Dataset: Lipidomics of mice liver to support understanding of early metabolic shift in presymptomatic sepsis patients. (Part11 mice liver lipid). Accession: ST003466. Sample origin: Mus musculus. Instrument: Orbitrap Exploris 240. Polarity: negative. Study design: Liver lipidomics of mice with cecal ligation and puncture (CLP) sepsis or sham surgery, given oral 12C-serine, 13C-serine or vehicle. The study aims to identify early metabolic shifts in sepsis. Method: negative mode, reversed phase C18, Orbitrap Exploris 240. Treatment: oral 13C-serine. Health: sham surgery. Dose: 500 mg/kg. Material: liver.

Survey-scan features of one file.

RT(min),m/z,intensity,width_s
21.05,848.811,1.1e5,9
21.05,962.791,1.1e5,6
21.05,930.767,1.0e5,6
21.05,894.803,1.0e5,4
21.05,944.747,8.8e4,7
21.05,818.792,8.8e4,4
21.06,310.931,3.6e5,16
21.06,662.836,2.4e5,11
21.06,390.892,2.0e5,7
21.06,696.861,1.6e5,6
21.06,780.824,1.4e5,5
21.06,746.801,1.3e5,5
21.06,628.873,1.3e5,13
21.06,678.814,1.3e5,6
21.06,1064.745,1.1e5,7
21.06,992.745,9.9e4,4
21.07,322.904,2.8e5,7
21.07,458.880,2.5e5,7
21.07,724.811,1.6e5,6
21.07,860.786,1.5e5,5
21.07,928.773,1.5e5,7
21.07,708.830,1.4e5,9
21.07,882.776,1.3e5,6
21.07,542.840,1.2e5,5
21.07,572.855,1.1e5,13
21.07,530.867,1.1e5,11
21.07,712.837,1.1e5,13
21.08,254.917,3.4e5,9
21.08,656.825,1.6e5,8
21.08,644.850,1.4e5,15
21.08,504.868,1.1e5,9
21.09,520.850,1.5e5,11
21.09,588.837,1.4e5,11
21.10,384.875,1.1e5,20
21.13,200.859,1.1e5,10
21.14,239.949,2.0e5,5
21.14,420.841,1.4e5,5
21.14,229.921,1.2e5,3
21.14,488.829,9.7e4,7
21.16,452.862,1.1e5,12
21.19,576.863,1.5e5,17
21.21,316.887,1.3e5,30
21.23,272.959,1.6e5,29
21.23,424.911,1.3e5,22
21.23,492.898,1.0e5,22
21.25,239.949,1.9e5,9
21.29,469.781,4.5e5,4
21.29,500.784,1.6e5,6
21.29,352.853,1.6e5,4
21.29,225.798,1.2e5,5
21.29,212.911,9.5e4,15
21.30,622.856,8.8e4,20
21.36,554.869,1.3e5,25
21.43,249.978,3.7e5,3
21.43,235.926,3.6e5,3
21.43,239.949,3.2e5,3
21.43,225.897,3.1e5,3
21.43,229.921,1.9e5,5
21.43,352.853,1.8e5,5
21.43,241.946,9.8e4,4
21.43,227.894,8.7e4,3
21.60,235.926,4.4e5,3
21.60,249.978,3.7e5,3
21.60,225.897,2.8e5,3
21.60,239.949,2.3e5,3
21.60,352.853,1.5e5,4
21.69,235.926,6.4e5,3
21.69,249.978,6.2e5,3
21.69,239.949,4.3e5,3
21.69,225.897,3.6e5,3
21.69,352.854,2.4e5,5
21.69,227.894,1.8e5,3
21.69,241.946,1.3e5,4
21.69,231.917,1.2e5,3
21.69,361.889,1.1e5,3
21.69,304.870,9.8e4,3
21.69,239.903,9.5e4,3
